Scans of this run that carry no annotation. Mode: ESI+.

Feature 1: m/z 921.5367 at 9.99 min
305.966 : 4 | 565.197 : 4
583.210 : 5 | 593.194 : 5
625.222 : 100 | 626.225 : 42
627.222 : 32 | 628.224 : 11
642.226 : 7 | 643.233 : 37
644.234 : 18 | 645.231 : 15
646.237 : 4 | 903.525 : 9
904.525 : 7 | 905.523 : 5
918.556 : 4 | 921.539 : 12

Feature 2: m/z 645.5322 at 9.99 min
262.240 : 34 | 264.255 : 70
265.260 : 15 | 280.250 : 47
281.254 : 8 | 352.313 : 20
416.313 : 8 | 500.479 : 48
501.479 : 15 | 502.495 : 100
503.498 : 40 | 518.491 : 59
519.496 : 12 | 520.506 : 99
521.509 : 33 | 522.512 : 10
642.489 : 13 | 643.486 : 42

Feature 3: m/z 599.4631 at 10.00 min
181.063 : 2 | 197.058 : 3
219.046 : 2 | 278.241 : 2
295.139 : 2 | 314.207 : 2
341.199 : 16 | 343.215 : 29
344.214 : 5 | 345.229 : 5
346.235 : 2 | 539.405 : 3
555.446 : 2 | 581.442 : 2
596.444 : 16 | 597.318 : 4
597.451 : 48 | 599.463 : 100

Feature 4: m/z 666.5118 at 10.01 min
147.988 : 14 | 251.184 : 3
355.216 : 14 | 374.297 : 13
375.300 : 3 | 438.296 : 31
439.300 : 8 | 540.470 : 3
542.489 : 8 | 560.501 : 10
561.502 : 3 | 602.512 : 30
603.512 : 10 | 604.514 : 4
611.464 : 16 | 663.496 : 19
664.500 : 12 | 666.511 : 100

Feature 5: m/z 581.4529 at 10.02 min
133.075 : 4 | 143.060 : 4
145.075 : 4 | 159.094 : 4
267.197 : 4 | 323.189 : 12
325.203 : 36 | 326.210 : 8
327.219 : 27 | 328.226 : 6
578.444 : 7 | 578.579 : 8
579.277 : 4 | 579.317 : 4
579.355 : 4 | 579.440 : 31
579.579 : 3 | 581.452 : 100

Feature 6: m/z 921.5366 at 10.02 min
305.968 : 4 | 565.205 : 4
583.209 : 5 | 593.193 : 4
625.222 : 100 | 626.224 : 36
627.221 : 38 | 628.222 : 14
642.224 : 8 | 643.234 : 42
644.236 : 19 | 645.230 : 16
646.238 : 7 | 903.526 : 10
904.524 : 8 | 905.523 : 6
918.571 : 4 | 921.533 : 11

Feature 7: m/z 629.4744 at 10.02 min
122.068 : 3 | 123.013 : 3
163.054 : 3 | 311.209 : 3
323.189 : 10 | 343.212 : 3
371.212 : 8 | 373.199 : 4
373.228 : 10 | 374.231 : 4
375.239 : 4 | 543.440 : 8
544.453 : 3 | 626.447 : 6
626.483 : 7 | 626.537 : 11
627.492 : 66 | 629.474 : 100

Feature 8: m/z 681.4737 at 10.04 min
181.066 : 3 | 331.251 : 3
337.168 : 14 | 338.172 : 3
397.192 : 17 | 398.197 : 5
422.261 : 54 | 423.264 : 13
424.266 : 5 | 425.256 : 3
612.496 : 50 | 613.501 : 17
614.496 : 3 | 621.450 : 5
678.509 : 100 | 679.417 : 3
679.512 : 58 | 681.471 : 29

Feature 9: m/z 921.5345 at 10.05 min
305.970 : 3 | 583.214 : 5
593.195 : 6 | 612.494 : 5
625.223 : 100 | 626.226 : 39
627.218 : 36 | 628.222 : 12
642.225 : 9 | 643.233 : 43
644.234 : 17 | 645.232 : 13
646.233 : 5 | 903.524 : 10
904.526 : 7 | 905.524 : 8
918.571 : 3 | 921.539 : 14

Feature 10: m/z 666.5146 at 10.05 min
147.989 : 44 | 149.107 : 12
183.080 : 12 | 355.214 : 21
374.298 : 12 | 438.295 : 21
439.302 : 13 | 542.485 : 26
558.482 : 18 | 560.507 : 31
561.500 : 12 | 602.516 : 12
603.521 : 11 | 611.467 : 32
612.495 : 49 | 663.504 : 50
664.486 : 25 | 666.509 : 100

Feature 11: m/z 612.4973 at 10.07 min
177.140 : 4 | 181.057 : 4
200.149 : 4 | 277.168 : 4
311.131 : 4 | 353.201 : 3
355.217 : 8 | 357.194 : 5
357.232 : 9 | 359.217 : 11
609.338 : 13 | 609.442 : 12
609.493 : 8 | 609.677 : 10
610.339 : 8 | 610.453 : 6
610.494 : 5 | 612.498 : 100

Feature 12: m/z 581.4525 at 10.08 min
109.070 : 5 | 119.056 : 7
123.089 : 5 | 195.081 : 6
269.212 : 7 | 282.262 : 7
323.154 : 7 | 323.184 : 13
325.203 : 99 | 326.207 : 20
327.218 : 21 | 578.433 : 8
578.580 : 7 | 578.658 : 8
579.359 : 6 | 579.435 : 45
579.592 : 7 | 581.452 : 100

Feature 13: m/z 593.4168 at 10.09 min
337.167 : 100 | 338.170 : 24
339.176 : 5 | 593.416 : 13

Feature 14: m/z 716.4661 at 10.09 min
184.051 : 4 | 185.059 : 1
325.262 : 1 | 334.302 : 1
352.310 : 2 | 369.347 : 1
409.186 : 2 | 416.308 : 2
460.217 : 10 | 461.223 : 7
462.218 : 6 | 463.221 : 1
669.407 : 2 | 680.482 : 2
713.511 : 2 | 714.484 : 7
714.549 : 2 | 716.465 : 100

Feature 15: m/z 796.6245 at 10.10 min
86.063 : 2 | 104.077 : 3
184.052 : 100 | 185.056 : 6
414.286 : 2 | 670.537 : 3
730.563 : 7 | 731.565 : 3
734.536 : 2 | 735.534 : 2
794.561 : 26 | 796.622 : 10

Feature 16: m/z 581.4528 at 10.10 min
147.091 : 8 | 159.093 : 6
171.094 : 5 | 173.111 : 7
197.111 : 7 | 286.243 : 6
323.189 : 33 | 324.189 : 9
325.202 : 60 | 326.207 : 14
327.218 : 31 | 328.252 : 6
578.451 : 24 | 578.589 : 8
578.661 : 6 | 579.437 : 55
579.585 : 8 | 581.451 : 100

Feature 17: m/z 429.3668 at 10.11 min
109.070 : 9 | 135.052 : 6
139.046 : 7 | 149.071 : 10
163.087 : 22 | 165.068 : 100
175.091 : 6 | 177.069 : 19
181.061 : 7 | 187.093 : 6
191.085 : 18 | 192.092 : 7
205.102 : 19 | 219.117 : 8
233.135 : 11 | 427.221 : 9
427.298 : 18 | 429.367 : 18

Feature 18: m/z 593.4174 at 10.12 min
337.168 : 100 | 338.172 : 22
339.182 : 7 | 341.199 : 3
590.482 : 5 | 591.445 : 5
591.492 : 2 | 593.419 : 13

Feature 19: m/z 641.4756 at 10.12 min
264.255 : 4 | 341.236 : 11
357.231 : 30 | 358.234 : 8
385.227 : 55 | 386.231 : 14
387.236 : 4 | 403.240 : 5
421.286 : 5 | 500.479 : 4
502.495 : 3 | 518.489 : 4
520.504 : 6 | 559.411 : 3
581.452 : 4 | 638.535 : 4
639.467 : 6 | 641.477 : 100

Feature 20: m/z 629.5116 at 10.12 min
323.188 : 1 | 327.219 : 1
343.217 : 1 | 345.231 : 5
346.235 : 2 | 357.204 : 1
370.196 : 1 | 371.214 : 1
372.221 : 1 | 373.231 : 1
559.412 : 3 | 560.415 : 1
611.505 : 1 | 626.477 : 1
626.530 : 2 | 627.466 : 4
629.512 : 100

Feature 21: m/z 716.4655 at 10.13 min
147.091 : 4 | 149.109 : 4
151.088 : 4 | 184.054 : 6
352.314 : 15 | 369.348 : 7
416.317 : 5 | 458.236 : 4
460.216 : 36 | 461.222 : 9
462.215 : 8 | 497.274 : 40
498.282 : 11 | 712.994 : 4
713.472 : 8 | 713.552 : 11
714.489 : 19 | 716.466 : 100

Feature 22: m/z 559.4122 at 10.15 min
105.038 : 8 | 121.073 : 8
123.089 : 8 | 133.074 : 9
145.079 : 8 | 147.093 : 11
149.069 : 8 | 165.068 : 24
264.251 : 13 | 282.268 : 21
300.278 : 12 | 301.204 : 13
303.184 : 16 | 538.520 : 14
539.524 : 8 | 556.444 : 11
557.452 : 72 | 559.416 : 100

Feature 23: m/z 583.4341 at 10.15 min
119.056 : 1 | 133.076 : 1
135.091 : 1 | 323.189 : 1
325.202 : 13 | 326.206 : 3
327.185 : 2 | 327.221 : 6
328.223 : 2 | 329.233 : 3
330.239 : 1 | 523.407 : 1
580.445 : 4 | 580.645 : 2
581.280 : 2 | 581.452 : 29
581.638 : 1 | 583.433 : 100

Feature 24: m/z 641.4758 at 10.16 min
262.241 : 9 | 280.250 : 8
357.237 : 13 | 383.215 : 19
385.227 : 34 | 385.266 : 9
386.233 : 10 | 500.483 : 8
502.493 : 17 | 518.493 : 12
520.506 : 15 | 581.455 : 29
582.447 : 9 | 583.445 : 18
638.474 : 13 | 638.538 : 17
639.488 : 26 | 641.475 : 100

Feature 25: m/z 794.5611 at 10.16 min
86.062 : 2 | 104.077 : 3
184.052 : 100 | 185.056 : 5
730.560 : 4 | 731.560 : 3
791.562 : 2 | 792.601 : 14
794.563 : 18

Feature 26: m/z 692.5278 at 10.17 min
152.044 : 1 | 177.069 : 1
277.200 : 2 | 293.124 : 4
374.295 : 17 | 375.299 : 5
376.308 : 2 | 438.295 : 32
439.298 : 7 | 440.296 : 2
557.492 : 1 | 628.528 : 28
629.532 : 11 | 630.536 : 5
689.501 : 3 | 689.532 : 3
690.522 : 2 | 692.528 : 100

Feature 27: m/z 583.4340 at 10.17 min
209.064 : 3 | 279.104 : 3
299.185 : 3 | 307.196 : 5
325.203 : 76 | 326.207 : 21
327.185 : 4 | 327.219 : 22
328.223 : 5 | 329.195 : 6
329.235 : 8 | 357.233 : 3
580.444 : 9 | 580.637 : 5
581.291 : 3 | 581.326 : 4
581.452 : 100 | 583.439 : 93

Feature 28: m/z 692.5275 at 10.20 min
152.044 : 2 | 166.061 : 1
277.202 : 2 | 293.123 : 2
358.300 : 1 | 374.295 : 17
375.302 : 4 | 376.302 : 1
438.295 : 39 | 439.301 : 10
440.295 : 3 | 557.483 : 1
628.528 : 30 | 629.531 : 13
630.536 : 3 | 689.536 : 6
690.534 : 6 | 692.527 : 100

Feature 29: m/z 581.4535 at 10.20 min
95.016 : 2 | 107.054 : 3
145.074 : 2 | 159.091 : 3
161.108 : 2 | 307.188 : 7
323.186 : 3 | 325.203 : 100
326.206 : 24 | 327.215 : 9
578.439 : 3 | 578.478 : 2
578.589 : 2 | 579.437 : 17
581.453 : 87

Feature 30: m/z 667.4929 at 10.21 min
108.017 : 15 | 147.987 : 15
159.066 : 10 | 352.311 : 50
353.314 : 15 | 383.248 : 11
391.267 : 8 | 411.237 : 9
413.221 : 8 | 416.312 : 24
542.488 : 11 | 560.502 : 12
605.451 : 11 | 664.482 : 31
664.553 : 11 | 665.352 : 11
665.504 : 38 | 667.494 : 100

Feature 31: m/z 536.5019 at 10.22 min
94.032 : 2 | 250.237 : 8
256.248 : 3 | 262.238 : 100
263.242 : 21 | 280.251 : 18
281.254 : 3 | 518.491 : 3

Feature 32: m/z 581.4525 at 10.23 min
95.016 : 6 | 119.057 : 2
133.074 : 1 | 145.078 : 2
161.111 : 1 | 163.089 : 3
175.124 : 1 | 211.131 : 1
262.238 : 2 | 307.188 : 1
323.188 : 3 | 325.204 : 48
326.205 : 11 | 327.217 : 5
328.223 : 1 | 578.582 : 2
579.437 : 7 | 581.451 : 100

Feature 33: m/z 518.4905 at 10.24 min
94.032 : 3 | 95.055 : 2
133.074 : 2 | 250.239 : 5
251.240 : 2 | 256.248 : 4
262.238 : 100 | 263.242 : 22
280.250 : 21 | 281.254 : 4
500.478 : 2

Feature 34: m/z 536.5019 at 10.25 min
94.033 : 3 | 250.237 : 8
251.241 : 2 | 256.249 : 4
262.238 : 100 | 263.241 : 21
280.250 : 19 | 281.254 : 4
518.489 : 3

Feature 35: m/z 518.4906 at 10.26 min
94.033 : 2 | 109.069 : 3
250.236 : 7 | 261.168 : 2
262.238 : 100 | 263.241 : 21
280.249 : 20 | 281.253 : 3
500.473 : 2 | 515.353 : 4
516.359 : 3 | 518.487 : 4

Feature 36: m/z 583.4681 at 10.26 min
95.015 : 3 | 147.087 : 2
173.109 : 2 | 279.107 : 2
323.184 : 2 | 325.203 : 31
326.204 : 6 | 327.219 : 10
328.223 : 4 | 329.199 : 3
525.423 : 2 | 580.443 : 8
580.636 : 5 | 581.280 : 3
581.360 : 2 | 581.453 : 75
581.649 : 2 | 583.467 : 100

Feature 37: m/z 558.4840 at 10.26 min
105.039 : 6 | 109.070 : 6
122.067 : 5 | 123.086 : 5
145.076 : 5 | 159.093 : 4
177.107 : 5 | 181.059 : 4
197.061 : 4 | 299.197 : 5
301.201 : 7 | 303.181 : 5
303.215 : 12 | 305.235 : 15
320.259 : 5 | 555.433 : 13
556.443 : 12 | 558.484 : 100

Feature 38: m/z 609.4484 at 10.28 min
95.054 : 3 | 145.078 : 3
149.109 : 3 | 157.077 : 3
159.093 : 5 | 163.125 : 3
185.111 : 5 | 323.189 : 4
353.198 : 46 | 354.206 : 13
355.215 : 25 | 357.230 : 6
506.419 : 4 | 606.467 : 6
607.275 : 3 | 607.336 : 7
607.434 : 22 | 609.447 : 100

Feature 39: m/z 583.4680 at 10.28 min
119.055 : 3 | 151.086 : 3
193.061 : 3 | 221.098 : 2
324.189 : 4 | 325.202 : 25
326.207 : 6 | 327.219 : 15
328.222 : 3 | 329.236 : 7
563.439 : 3 | 580.451 : 11
580.642 : 6 | 581.277 : 4
581.328 : 2 | 581.452 : 75
581.640 : 3 | 583.467 : 100

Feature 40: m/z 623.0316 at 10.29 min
277.168 : 13 | 339.184 : 6
351.952 : 9 | 369.230 : 9
393.963 : 21 | 413.974 : 12
415.962 : 9 | 455.979 : 15
475.992 : 14 | 477.984 : 28
540.001 : 80 | 541.003 : 13
558.015 : 18 | 620.469 : 8
620.507 : 7 | 621.452 : 14
621.506 : 13 | 623.032 : 100

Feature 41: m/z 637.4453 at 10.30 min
147.095 : 2 | 295.139 : 2
321.174 : 9 | 353.215 : 3
380.209 : 3 | 381.196 : 100
382.199 : 24 | 383.203 : 7
385.227 : 2 | 579.443 : 3
581.457 : 5 | 634.503 : 6
635.313 : 2 | 635.486 : 39
637.448 : 14

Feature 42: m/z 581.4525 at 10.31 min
123.015 : 3 | 145.076 : 3
237.095 : 4 | 322.202 : 4
323.188 : 16 | 324.189 : 5
325.203 : 26 | 326.210 : 6
327.219 : 12 | 328.218 : 4
329.233 : 4 | 563.456 : 4
578.434 : 5 | 578.482 : 3
578.584 : 6 | 579.437 : 38
579.510 : 3 | 581.451 : 100

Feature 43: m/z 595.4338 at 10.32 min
181.064 : 11 | 223.074 : 10
237.094 : 11 | 267.104 : 11
337.168 : 100 | 337.211 : 10
338.167 : 12 | 339.185 : 24
339.219 : 38 | 340.218 : 12
341.200 : 57 | 342.202 : 12
592.436 : 11 | 592.671 : 56
593.316 : 15 | 593.410 : 29
593.450 : 45 | 593.680 : 21

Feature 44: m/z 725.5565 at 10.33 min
95.052 : 1 | 161.105 : 1
181.065 : 1 | 209.059 : 1
337.255 : 1 | 349.188 : 1
469.310 : 29 | 470.312 : 10
471.317 : 1 | 529.382 : 1
551.324 : 1 | 593.512 : 2
665.520 : 1 | 685.435 : 6
686.445 : 2 | 722.570 : 3
723.532 : 4 | 725.555 : 100

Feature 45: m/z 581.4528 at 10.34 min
267.255 : 4 | 282.269 : 4
323.187 : 27 | 324.190 : 7
325.203 : 31 | 326.205 : 5
327.216 : 17 | 328.218 : 5
329.231 : 4 | 578.442 : 8
578.591 : 6 | 578.659 : 5
579.297 : 4 | 579.348 : 6
579.379 : 7 | 579.437 : 74
579.588 : 5 | 581.453 : 100

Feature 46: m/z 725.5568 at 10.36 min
123.013 : 3 | 149.109 : 2
237.095 : 2 | 325.153 : 2
337.262 : 2 | 469.310 : 36
470.312 : 9 | 593.505 : 3
607.381 : 2 | 662.552 : 2
685.436 : 8 | 686.435 : 4
722.484 : 2 | 722.577 : 2
722.622 : 2 | 723.424 : 2
723.552 : 3 | 725.555 : 100

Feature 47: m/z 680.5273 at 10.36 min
181.059 : 2 | 339.225 : 2
374.295 : 11 | 422.259 : 10
423.270 : 3 | 424.280 : 13
425.276 : 4 | 438.293 : 26
439.301 : 8 | 611.440 : 9
612.446 : 4 | 613.446 : 2
616.528 : 25 | 617.529 : 11
618.526 : 3 | 677.521 : 11
678.503 : 7 | 680.526 : 100

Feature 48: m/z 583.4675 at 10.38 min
95.052 : 4 | 133.075 : 4
147.093 : 4 | 159.094 : 4
161.107 : 4 | 279.141 : 5
323.182 : 4 | 325.205 : 24
327.217 : 32 | 328.221 : 12
329.236 : 13 | 331.206 : 3
580.439 : 8 | 580.638 : 11
581.320 : 6 | 581.452 : 100
581.647 : 4 | 583.469 : 94

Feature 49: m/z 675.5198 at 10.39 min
179.051 : 2 | 349.190 : 3
417.302 : 39 | 418.307 : 7
611.442 : 2 | 612.450 : 2
672.501 : 4 | 673.266 : 2
673.448 : 3 | 673.549 : 74
675.518 : 100

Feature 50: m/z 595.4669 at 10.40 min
197.056 : 4 | 235.111 : 4
309.207 : 5 | 325.200 : 5
337.168 : 36 | 338.176 : 5
339.185 : 14 | 339.218 : 9
341.198 : 7 | 341.236 : 5
343.215 : 12 | 592.454 : 8
592.675 : 22 | 593.289 : 5
593.328 : 4 | 593.414 : 66
593.682 : 16 | 595.469 : 100

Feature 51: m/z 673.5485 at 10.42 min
97.068 : 2 | 123.012 : 5
147.092 : 3 | 250.234 : 2
310.263 : 3 | 329.147 : 3
365.194 : 2 | 381.348 : 4
414.210 : 5 | 415.264 : 3
417.304 : 44 | 418.308 : 10
563.353 : 4 | 613.459 : 3
670.499 : 11 | 671.388 : 3
671.491 : 16 | 673.547 : 100

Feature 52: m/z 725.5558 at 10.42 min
209.056 : 2 | 337.259 : 2
352.309 : 2 | 381.340 : 2
416.313 : 3 | 469.310 : 36
470.310 : 7 | 471.312 : 2
495.262 : 2 | 551.327 : 2
593.521 : 2 | 607.391 : 2
663.452 : 3 | 685.442 : 10
686.441 : 4 | 722.570 : 4
723.521 : 3 | 725.556 : 100

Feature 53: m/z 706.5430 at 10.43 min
165.067 : 5 | 166.063 : 4
168.078 : 5 | 237.094 : 4
374.295 : 13 | 402.294 : 12
438.296 : 30 | 439.299 : 8
449.262 : 4 | 495.262 : 4
551.331 : 7 | 607.398 : 6
642.547 : 24 | 643.553 : 12
663.463 : 4 | 703.566 : 11
704.573 : 8 | 706.543 : 100

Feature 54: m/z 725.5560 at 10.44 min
337.262 : 2 | 352.314 : 1
469.309 : 40 | 470.314 : 11
471.314 : 2 | 495.268 : 1
551.325 : 1 | 593.509 : 2
594.519 : 1 | 607.386 : 1
663.455 : 1 | 685.437 : 3
686.439 : 2 | 722.609 : 1
723.569 : 2 | 725.555 : 100

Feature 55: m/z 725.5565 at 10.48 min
121.073 : 4 | 469.310 : 37
470.316 : 8 | 495.259 : 8
496.268 : 5 | 551.324 : 13
593.515 : 4 | 607.394 : 12
608.388 : 4 | 663.453 : 4
685.446 : 5 | 686.435 : 5
722.573 : 3 | 722.635 : 4
723.459 : 3 | 723.541 : 6
723.579 : 7 | 725.558 : 100

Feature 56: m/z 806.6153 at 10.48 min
184.052 : 1 | 803.609 : 3
804.609 : 2 | 806.615 : 100

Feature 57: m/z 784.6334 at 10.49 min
247.227 : 5 | 259.227 : 18
276.255 : 100 | 277.257 : 22
294.267 : 14 | 328.312 : 20
366.328 : 4 | 394.359 : 4
424.372 : 16 | 425.376 : 4
574.555 : 4 | 586.555 : 36
587.557 : 18 | 588.568 : 11
604.566 : 22 | 605.569 : 9
766.624 : 15 | 767.624 : 7

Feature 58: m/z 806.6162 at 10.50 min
496.319 : 1 | 803.606 : 1
804.610 : 1 | 806.616 : 100

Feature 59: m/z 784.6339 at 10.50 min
259.227 : 18 | 276.255 : 100
277.258 : 24 | 294.266 : 11
328.310 : 21 | 394.361 : 5
406.361 : 4 | 424.372 : 15
425.375 : 5 | 574.557 : 4
586.555 : 34 | 587.559 : 16
588.568 : 8 | 589.572 : 4
604.566 : 20 | 605.569 : 9
766.622 : 11 | 767.626 : 7

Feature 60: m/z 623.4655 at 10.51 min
84.993 : 21 | 161.109 : 20
351.951 : 18 | 367.219 : 14
393.963 : 25 | 413.969 : 14
455.980 : 12 | 475.987 : 21
477.985 : 41 | 540.004 : 100
541.012 : 15 | 558.017 : 34
563.446 : 24 | 565.455 : 18
620.530 : 17 | 621.430 : 14
621.502 : 23 | 623.465 : 90

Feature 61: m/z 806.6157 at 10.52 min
496.327 : 1 | 803.620 : 1
804.621 : 1 | 806.615 : 100

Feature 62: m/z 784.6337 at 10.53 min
121.072 : 4 | 259.227 : 15
260.233 : 5 | 276.255 : 100
277.258 : 22 | 294.268 : 12
328.311 : 23 | 394.361 : 4
424.372 : 17 | 425.376 : 5
586.555 : 28 | 587.560 : 15
588.568 : 7 | 604.567 : 17
605.569 : 9 | 766.614 : 8
767.625 : 4 | 781.591 : 4

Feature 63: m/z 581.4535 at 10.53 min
195.074 : 2 | 237.094 : 3
295.140 : 2 | 323.187 : 79
324.191 : 11 | 325.203 : 27
326.209 : 4 | 327.181 : 2
327.219 : 9 | 341.197 : 3
578.507 : 2 | 578.588 : 7
578.655 : 3 | 579.346 : 3
579.438 : 66 | 579.592 : 3
579.655 : 3 | 581.453 : 100

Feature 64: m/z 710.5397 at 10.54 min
123.015 : 2 | 165.068 : 4
331.251 : 2 | 383.197 : 2
454.291 : 45 | 455.294 : 13
456.296 : 5 | 495.259 : 4
551.321 : 3 | 607.392 : 6
641.517 : 2 | 642.532 : 2
663.458 : 6 | 707.541 : 7
708.458 : 2 | 708.560 : 2
708.602 : 2 | 710.538 : 100

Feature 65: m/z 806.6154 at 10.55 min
109.072 : 1 | 128.116 : 1
131.063 : 1 | 161.109 : 1
175.036 : 1 | 184.052 : 1
196.087 : 1 | 197.057 : 1
209.058 : 1 | 224.183 : 1
383.359 : 1 | 421.219 : 1
610.553 : 1 | 803.531 : 1
803.615 : 3 | 804.605 : 2
804.722 : 1 | 806.615 : 100

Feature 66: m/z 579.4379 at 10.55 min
107.056 : 3 | 121.075 : 3
133.074 : 4 | 175.127 : 2
253.135 : 2 | 299.291 : 2
323.187 : 100 | 324.192 : 23
325.202 : 35 | 326.202 : 5
327.219 : 5 | 341.199 : 3
393.211 : 3 | 576.423 : 3
576.461 : 3 | 577.289 : 5
577.457 : 7 | 579.437 : 74

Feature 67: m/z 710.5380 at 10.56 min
161.108 : 14 | 165.068 : 26
423.256 : 13 | 451.280 : 12
454.295 : 38 | 455.307 : 10
495.261 : 25 | 551.329 : 29
552.329 : 18 | 607.389 : 27
608.411 : 11 | 663.447 : 18
664.448 : 11 | 707.554 : 41
708.472 : 10 | 708.514 : 22
708.558 : 20 | 710.539 : 100

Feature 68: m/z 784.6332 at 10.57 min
161.109 : 10 | 237.090 : 10
247.226 : 10 | 259.229 : 23
276.254 : 100 | 277.259 : 43
328.312 : 14 | 329.315 : 11
403.275 : 19 | 424.374 : 20
586.552 : 41 | 587.557 : 14
604.563 : 28 | 766.614 : 15
781.582 : 22 | 782.604 : 11
782.676 : 11 | 784.629 : 12

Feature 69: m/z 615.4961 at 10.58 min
357.233 : 1 | 359.247 : 3
360.248 : 1 | 557.451 : 1
597.487 : 2 | 598.496 : 1
612.467 : 1 | 612.513 : 1
613.479 : 11 | 615.495 : 100

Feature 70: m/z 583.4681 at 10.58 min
109.069 : 1 | 123.012 : 3
324.193 : 2 | 324.353 : 2
325.203 : 22 | 326.205 : 5
327.219 : 9 | 328.224 : 2
329.198 : 3 | 331.213 : 7
331.248 : 1 | 580.440 : 7
580.636 : 3 | 581.278 : 3
581.326 : 3 | 581.451 : 43
581.639 : 2 | 583.468 : 100

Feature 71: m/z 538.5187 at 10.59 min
252.253 : 11 | 256.246 : 3
264.254 : 100 | 265.258 : 21
266.262 : 3 | 282.266 : 21
283.267 : 4 | 536.603 : 3

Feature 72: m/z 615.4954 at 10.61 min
119.059 : 1 | 137.032 : 1
173.109 : 1 | 193.063 : 1
301.205 : 1 | 356.213 : 1
357.233 : 7 | 358.243 : 2
359.230 : 4 | 360.243 : 2
429.329 : 1 | 557.451 : 2
597.487 : 2 | 612.467 : 3
612.512 : 2 | 613.478 : 42
613.563 : 1 | 615.494 : 100

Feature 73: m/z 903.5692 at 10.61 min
503.244 : 12 | 521.254 : 7
537.249 : 18 | 538.255 : 37
539.258 : 13 | 565.245 : 29
566.248 : 15 | 581.276 : 9
607.256 : 17 | 608.258 : 6
624.257 : 9 | 625.266 : 100
626.270 : 45 | 627.273 : 10
885.560 : 30 | 886.561 : 21
887.563 : 7 | 903.567 : 95

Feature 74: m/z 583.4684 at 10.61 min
121.073 : 2 | 135.091 : 2
325.203 : 54 | 326.207 : 13
327.218 : 23 | 328.222 : 7
331.215 : 7 | 580.442 : 14
580.643 : 5 | 581.276 : 5
581.321 : 3 | 581.419 : 100
581.639 : 3 | 583.467 : 94

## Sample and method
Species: Sarcophyton glaucum
Acquired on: maXis
Run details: setting: Short Drop-Off; method: C18 reverse phase, ESI positive, maXis; extract: dichloromethane-methanol (1:1); material: soft coral crude extract; latitude and longitude as deposited: 7.27 N, 134.53 E; strain: S. glaucum clade F
Project: Sarcophyton coral samples from Palau
MassIVE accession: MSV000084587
